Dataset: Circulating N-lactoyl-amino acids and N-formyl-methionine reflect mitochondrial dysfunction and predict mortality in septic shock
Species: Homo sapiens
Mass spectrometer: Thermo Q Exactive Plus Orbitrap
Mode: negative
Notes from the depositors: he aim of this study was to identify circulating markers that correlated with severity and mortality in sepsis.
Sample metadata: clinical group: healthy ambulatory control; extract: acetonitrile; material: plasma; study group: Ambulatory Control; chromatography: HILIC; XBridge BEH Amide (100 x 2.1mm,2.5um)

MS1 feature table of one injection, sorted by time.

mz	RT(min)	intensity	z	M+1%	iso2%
277.052	2.35	3.0e4	-	-	-
106.047	2.35	3.0e4	-	-	-
194.046	2.37	8.3e5	1	11	-
155.002	2.37	6.4e5	-	-	-
357.207	2.37	2.4e5	1	23	-
199.109	2.37	1.5e5	-	-	-
223.134	2.37	1.2e5	-	-	-
178.815	2.37	1.1e5	-	-	-
181.051	2.37	1.0e5	-	-	-
229.145	2.37	9.9e4	-	-	-
554.392	2.37	6.0e4	-	-	-
259.130	2.37	5.4e4	-	-	-
526.294	2.37	5.1e4	-	-	-
228.160	2.37	3.3e4	-	-	-
130.066	2.39	8.8e5	-	-	-
524.278	2.39	6.2e5	1	29	-
478.295	2.39	5.9e5	1	28	-
556.326	2.39	5.8e5	1	31	-
433.151	2.39	5.8e5	1	24	5
498.263	2.39	1.6e5	1	28	-
530.302	2.39	1.3e5	1	28	31
409.236	2.39	1.1e5	-	-	-
553.334	2.39	1.0e5	-	-	-
275.056	2.39	9.8e4	-	-	-
540.366	2.39	7.7e4	-	-	-
669.390	2.39	6.2e4	-	-	-
181.054	2.39	5.3e4	-	-	-
502.294	2.39	5.1e4	-	-	-
122.025	2.39	4.7e4	-	-	-
162.056	2.39	4.3e4	-	-	-
241.075	2.39	3.8e4	-	-	-
241.108	2.39	3.7e4	-	-	-
491.240	2.39	3.3e4	-	-	-
213.113	2.39	3.3e4	-	-	-
566.384	2.39	3.2e4	-	-	-
143.021	2.39	3.2e4	-	-	-
503.298	2.39	3.0e4	-	-	-
119.050	2.41	6.7e4	-	-	-
509.300	2.41	6.5e4	-	-	-
160.040	2.41	6.0e4	-	-	-
125.899	2.41	5.8e4	-	-	-
578.309	2.41	3.8e4	-	-	-
431.218	2.41	3.5e4	-	-	-
172.142	2.41	3.3e4	-	-	-
523.315	2.41	3.2e4	-	-	-
207.087	2.43	1.3e5	-	-	-
267.109	2.43	8.1e4	-	-	-
123.056	2.43	5.0e4	-	-	-
113.024	2.45	5.2e5	-	-	-
179.056	2.45	8.7e4	-	-	-
110.036	2.45	6.0e4	-	-	-
226.049	2.45	3.1e4	-	-	-
526.315	2.47	3.2e5	1	27	-
158.871	2.47	4.2e4	-	-	-
169.123	2.49	2.1e5	1	13	-
289.106	2.49	3.7e4	-	-	-
371.105	2.49	3.6e4	-	-	-
96.970	2.51	2.5e5	-	-	-
263.044	2.51	1.6e5	-	-	-
98.967	2.51	9.5e4	-	-	-
158.993	2.51	8.1e4	-	-	-
153.019	2.51	6.6e4	-	-	-
243.064	2.51	5.3e4	-	-	-
265.041	2.51	4.6e4	-	-	-
558.281	2.51	4.1e4	-	-	-
145.051	2.53	4.0e5	-	-	-
145.014	2.53	2.1e5	-	-	-
141.019	2.53	1.7e5	-	-	-
185.046	2.53	1.6e5	-	-	-
512.269	2.53	1.3e5	1	34	-
203.129	2.53	1.0e5	-	-	-
85.066	2.53	8.8e4	-	-	-
175.098	2.53	7.4e4	-	-	-
293.034	2.53	7.4e4	-	-	-
185.013	2.53	6.9e4	-	-	-
431.135	2.53	6.6e4	-	-	-
161.969	2.53	6.4e4	-	-	-
528.295	2.53	6.4e4	-	-	-
133.014	2.53	6.3e4	-	-	-
283.119	2.53	6.1e4	-	-	-
128.072	2.53	5.9e4	-	-	-
187.024	2.53	5.9e4	-	-	-
127.004	2.53	5.4e4	-	-	-
256.628	2.53	5.2e4	-	-	-
297.171	2.53	4.2e4	-	-	-
256.059	2.53	3.9e4	-	-	-
359.223	2.53	3.5e4	-	-	-
113.024	2.55	6.7e5	-	-	-
452.279	2.55	6.6e5	1	23	-
236.093	2.55	3.2e5	1	13	-
111.020	2.55	2.7e5	-	-	-
227.067	2.55	2.3e5	-	-	-
199.098	2.55	1.6e5	-	-	-
157.051	2.55	1.6e5	-	-	-
145.087	2.55	1.5e5	-	-	-
175.061	2.55	1.4e5	-	-	-
134.973	2.55	1.4e5	-	-	-
230.103	2.55	1.3e5	-	-	-
143.071	2.55	1.3e5	-	-	-
97.030	2.55	1.2e5	-	-	-
175.985	2.55	9.5e4	-	-	-
277.156	2.55	9.3e4	-	-	-
163.018	2.55	7.0e4	-	-	-
287.089	2.55	6.8e4	-	-	-
450.263	2.55	6.4e4	-	-	-
474.263	2.55	6.3e4	-	-	-
195.139	2.55	6.0e4	-	-	-
242.104	2.55	5.4e4	-	-	-
180.067	2.55	5.3e4	-	-	-
294.179	2.55	5.1e4	-	-	-
164.002	2.55	5.0e4	-	-	-
140.010	2.55	4.4e4	-	-	-
139.040	2.55	3.9e4	-	-	-
269.140	2.55	3.8e4	-	-	-
227.093	2.55	3.8e4	-	-	-
503.323	2.55	3.7e4	-	-	-
141.056	2.55	3.5e4	-	-	-
297.124	2.55	3.4e4	-	-	-
130.059	2.55	3.4e4	-	-	-
255.160	2.55	3.4e4	-	-	-
337.120	2.55	3.1e4	-	-	-
446.291	2.57	8.8e5	1	28	-
103.015	2.57	6.4e5	-	-	-
283.264	2.57	4.6e5	1	16	-
473.145	2.57	4.0e5	1	29	-
206.082	2.57	3.2e5	-	-	-
343.140	2.57	2.9e5	1	19	-
265.108	2.57	2.9e5	1	18	-
117.929	2.57	2.8e5	-	-	-
521.276	2.57	2.7e5	1	27	-
195.066	2.57	2.6e5	-	-	-
471.242	2.57	2.2e5	1	25	-
100.988	2.57	2.1e5	-	-	-
147.030	2.57	2.0e5	-	-	-
174.955	2.57	1.8e5	-	-	-
389.091	2.57	1.6e5	-	-	-
449.146	2.57	1.5e5	1	28	-
181.087	2.57	1.2e5	-	-	-
232.925	2.57	1.2e5	-	-	-
169.087	2.57	1.0e5	-	-	-
184.000	2.57	1.0e5	-	-	-
236.971	2.57	1.0e5	-	-	-
166.984	2.57	9.6e4	-	-	-
171.066	2.57	9.5e4	-	-	-
201.113	2.57	9.2e4	-	-	-
195.114	2.57	9.1e4	-	-	-
567.264	2.57	8.7e4	1	40	-
285.207	2.57	8.3e4	-	-	-
328.162	2.57	8.3e4	-	-	-
295.112	2.57	8.1e4	-	-	-
102.020	2.57	7.9e4	-	-	-
227.129	2.57	7.6e4	-	-	-
167.035	2.57	7.5e4	-	-	-
220.976	2.57	7.0e4	-	-	-
187.098	2.57	6.9e4	-	-	-
341.124	2.57	6.9e4	-	-	-
190.051	2.57	6.7e4	-	-	-
198.992	2.57	6.4e4	-	-	-
144.067	2.57	5.7e4	-	-	-
239.129	2.57	5.5e4	-	-	-
259.028	2.57	5.4e4	-	-	-
433.281	2.57	5.2e4	-	-	-
108.022	2.57	5.2e4	-	-	-
194.940	2.57	4.9e4	-	-	-
172.062	2.57	4.8e4	-	-	-
197.994	2.57	4.6e4	-	-	-
139.007	2.57	4.6e4	-	-	-
135.012	2.57	4.4e4	-	-	-
193.087	2.57	4.3e4	-	-	-
126.020	2.57	4.2e4	-	-	-
192.958	2.57	4.2e4	-	-	-
122.025	2.57	3.7e4	-	-	-
122.036	2.57	3.5e4	-	-	-
311.169	2.57	3.5e4	-	-	-
221.030	2.57	3.3e4	-	-	-
196.062	2.57	3.3e4	-	-	-
85.005	2.59	8.9e5	-	-	-
76.970	2.59	6.7e5	-	-	-
288.620	2.59	6.5e5	2	28	-
209.046	2.59	5.0e5	1	13	-
196.994	2.59	4.7e5	-	-	-
154.947	2.59	3.5e5	-	-	-
192.067	2.59	3.5e5	1	12	-
99.007	2.59	3.2e5	-	-	-
176.984	2.59	3.1e5	-	-	-
172.098	2.59	3.0e5	1	11	-
157.087	2.59	2.9e5	-	-	-
173.957	2.59	2.8e5	1	16	-
202.109	2.59	2.6e5	-	-	-
514.284	2.59	2.6e5	1	32	-
95.980	2.59	2.4e5	-	-	-
88.004	2.59	2.3e5	-	-	-
575.230	2.59	2.2e5	-	-	-
96.978	2.59	2.0e5	-	-	-
232.979	2.59	1.9e5	-	-	-
181.009	2.59	1.9e5	-	-	-
179.038	2.59	1.8e5	-	-	-
158.950	2.59	1.7e5	-	-	-
254.961	2.59	1.4e5	-	-	-
114.934	2.59	1.3e5	-	-	-
106.059	2.59	1.1e5	-	-	-
120.017	2.59	1.0e5	-	-	-
208.062	2.59	9.5e4	-	-	-
137.072	2.59	9.2e4	-	-	-
200.986	2.59	8.7e4	-	-	-
197.093	2.59	8.7e4	-	-	-
254.623	2.59	8.6e4	2	41	-
245.093	2.59	8.5e4	-	-	-
156.001	2.59	8.2e4	-	-	-
122.976	2.59	7.6e4	-	-	-
274.015	2.59	6.7e4	-	-	-
138.020	2.59	6.6e4	-	-	-
223.020	2.59	6.5e4	-	-	-
187.061	2.59	6.3e4	-	-	-
136.991	2.59	6.2e4	-	-	-
112.999	2.59	6.0e4	-	-	-
501.138	2.59	5.7e4	-	-	-
156.999	2.59	5.2e4	-	-	-
316.167	2.59	4.7e4	-	-	-
96.985	2.59	4.7e4	-	-	-
77.970	2.59	4.7e4	-	-	-
314.928	2.59	4.6e4	-	-	-
186.114	2.59	4.5e4	-	-	-
556.248	2.59	4.4e4	-	-	-
149.082	2.59	4.2e4	-	-	-
112.015	2.59	3.7e4	-	-	-
137.987	2.59	3.6e4	-	-	-
241.119	2.59	3.6e4	-	-	-
196.025	2.59	3.5e4	-	-	-
214.940	2.59	3.5e4	-	-	-
170.082	2.61	6.2e5	1	10	-
230.049	2.61	6.1e5	1	11	-
71.014	2.61	5.2e5	-	-	-
131.035	2.61	3.3e5	-	-	-
253.108	2.61	3.0e5	-	-	-
293.176	2.61	2.2e5	-	-	-
204.971	2.61	1.8e5	-	-	-
165.019	2.61	1.6e5	-	-	-
96.993	2.61	1.4e5	-	-	-
115.944	2.61	1.4e5	-	-	-
166.051	2.61	1.3e5	-	-	-
189.113	2.61	1.2e5	-	-	-
159.066	2.61	1.0e5	-	-	-
265.144	2.61	9.8e4	-	-	-
198.966	2.61	9.6e4	-	-	-
154.051	2.61	8.6e4	-	-	-
188.939	2.61	8.1e4	-	-	-
441.117	2.61	7.7e4	-	-	-
156.955	2.61	7.6e4	-	-	-
283.192	2.61	6.8e4	-	-	-
216.124	2.61	6.5e4	-	-	-
204.913	2.61	6.3e4	-	-	-
138.056	2.61	5.8e4	-	-	-
187.007	2.61	5.2e4	-	-	-
499.292	2.61	5.2e4	-	-	-
517.238	2.61	4.9e4	-	-	-
289.617	2.61	4.6e4	-	-	-
159.010	2.61	4.5e4	-	-	-
228.932	2.61	4.4e4	-	-	-
162.960	2.61	4.2e4	-	-	-
156.005	2.61	3.8e4	-	-	-
123.045	2.61	3.7e4	-	-	-
152.071	2.61	3.7e4	-	-	-
155.947	2.61	3.4e4	-	-	-
122.968	2.61	3.3e4	-	-	-
331.176	2.63	4.2e5	1	15	-
161.082	2.63	1.4e5	-	-	-
112.004	2.63	1.3e5	-	-	-
246.981	2.63	1.1e5	-	-	-
179.071	2.63	9.9e4	-	-	-
182.032	2.63	8.9e4	-	-	-
164.978	2.63	8.4e4	-	-	-
89.043	2.63	8.2e4	-	-	-
214.145	2.63	7.1e4	-	-	-
220.945	2.63	6.7e4	-	-	-
199.007	2.63	6.5e4	-	-	-
114.056	2.63	6.1e4	-	-	-
99.926	2.63	5.7e4	-	-	-
185.082	2.63	5.5e4	-	-	-
143.041	2.63	5.4e4	-	-	-
219.124	2.63	5.4e4	-	-	-
286.974	2.63	4.4e4	-	-	-
425.231	2.63	4.0e4	-	-	-
121.033	2.63	3.8e4	-	-	-
262.955	2.63	3.7e4	-	-	-
176.035	2.63	3.2e4	-	-	-
113.024	2.65	6.4e5	1	7	-
118.041	2.65	4.5e5	1	14	-
117.051	2.65	1.9e5	-	-	-
99.045	2.65	1.6e5	-	-	-
507.223	2.65	1.4e5	-	-	-
417.119	2.65	1.2e5	-	-	-
216.034	2.65	1.1e5	-	-	-
180.034	2.65	1.0e5	-	-	-
100.986	2.65	1.0e5	-	-	-
530.310	2.65	9.8e4	1	35	-
470.289	2.65	9.8e4	1	37	-
158.046	2.65	8.5e4	-	-	-
183.061	2.65	8.0e4	-	-	-
576.233	2.65	7.6e4	-	-	-
117.049	2.65	7.5e4	-	-	-
281.052	2.65	7.4e4	-	-	-
125.900	2.65	6.6e4	-	-	-
287.072	2.65	5.2e4	-	-	-
270.943	2.65	5.0e4	-	-	-
237.062	2.65	4.3e4	-	-	-
201.077	2.65	4.2e4	-	-	-
130.957	2.65	3.8e4	-	-	-
181.062	2.65	3.6e4	-	-	-
246.153	2.65	3.3e4	-	-	-
143.108	2.67	7.0e5	-	-	-
137.036	2.67	4.0e5	-	-	-
136.052	2.67	1.8e5	-	-	-
116.063	2.67	9.3e4	-	-	-
154.062	2.67	9.1e4	-	-	-
173.082	2.67	8.0e4	-	-	-
117.048	2.67	4.6e4	-	-	-
173.004	2.67	4.1e4	-	-	-
198.065	2.67	3.9e4	-	-	-
271.076	2.67	3.3e4	-	-	-
213.017	2.69	5.7e5	-	-	-
219.038	2.69	4.1e5	-	-	-
197.032	2.69	2.2e5	-	-	-
215.015	2.69	2.2e5	-	-	-
84.009	2.69	1.9e5	-	-	-
570.341	2.69	1.6e5	-	-	-
71.050	2.69	1.5e5	-	-	-
221.035	2.69	1.3e5	-	-	-
194.004	2.69	1.0e5	-	-	-
210.044	2.69	9.0e4	-	-	-
105.019	2.69	6.5e4	-	-	-
148.983	2.69	5.4e4	-	-	-
87.014	2.69	4.8e4	-	-	-
265.057	2.69	4.3e4	-	-	-
274.976	2.69	4.1e4	-	-	-
323.019	2.69	3.8e4	-	-	-
96.970	2.72	2.5e5	-	-	-
87.012	2.72	1.4e5	-	-	-
190.994	2.72	1.2e5	-	-	-
140.047	2.72	1.1e5	-	-	-
208.935	2.72	8.5e4	-	-	-
89.991	2.72	8.4e4	-	-	-
86.982	2.72	7.5e4	-	-	-
151.993	2.72	5.8e4	-	-	-
361.089	2.72	5.5e4	-	-	-
119.068	2.72	4.7e4	-	-	-
155.108	2.72	3.8e4	-	-	-
269.151	2.74	3.3e5	1	15	-
227.087	2.74	2.2e5	-	-	-
194.906	2.74	8.1e4	-	-	-
166.027	2.74	4.7e4	-	-	-
209.068	2.74	4.5e4	-	-	-
511.303	2.74	4.4e4	-	-	-
210.932	2.74	4.0e4	-	-	-
122.037	2.74	3.5e4	-	-	-
484.284	2.74	3.4e4	-	-	-
155.007	2.74	3.0e4	-	-	-
200.017	2.76	4.0e5	-	-	-
125.036	2.76	3.7e5	-	-	-
221.067	2.76	1.6e5	-	-	-
175.025	2.76	1.6e5	-	-	-
130.011	2.76	1.3e5	-	-	-
86.970	2.76	1.2e5	-	-	-
197.022	2.76	7.8e4	-	-	-
225.009	2.76	6.1e4	-	-	-
489.141	2.76	5.3e4	-	-	-
228.028	2.76	4.9e4	-	-	-
371.105	2.76	3.4e4	-	-	-
117.038	2.76	3.3e4	-	-	-
257.078	2.78	7.7e5	1	10	-
167.066	2.78	2.1e5	-	-	-
203.027	2.78	1.9e5	-	-	-
203.042	2.78	1.4e5	-	-	-
90.022	2.78	1.3e5	-	-	-
317.099	2.78	9.6e4	-	-	-
199.038	2.78	5.8e4	-	-	-
571.345	2.78	5.5e4	-	-	-
144.967	2.78	5.0e4	-	-	-
211.056	2.78	4.6e4	-	-	-
348.104	2.78	4.4e4	-	-	-
205.040	2.78	4.1e4	-	-	-
493.245	2.80	4.3e5	1	29	-
320.074	2.80	3.0e5	1	11	-
165.092	2.80	2.8e5	1	13	-
145.025	2.80	1.4e5	-	-	-
349.243	2.80	6.4e4	-	-	-
73.041	2.80	5.3e4	-	-	-
210.089	2.80	3.5e4	-	-	-
368.208	2.80	3.1e4	-	-	-
197.007	2.82	2.1e5	-	-	-
184.098	2.82	7.2e4	-	-	-
117.063	2.82	5.9e4	-	-	-
220.094	2.82	3.3e4	-	-	-
143.108	2.84	7.9e5	1	9	-
73.030	2.84	5.4e5	-	-	-
169.012	2.84	2.4e5	-	-	-
172.022	2.84	2.3e5	-	-	-
127.001	2.84	1.6e5	-	-	-
199.059	2.84	1.2e5	-	-	-
117.061	2.84	9.3e4	-	-	-
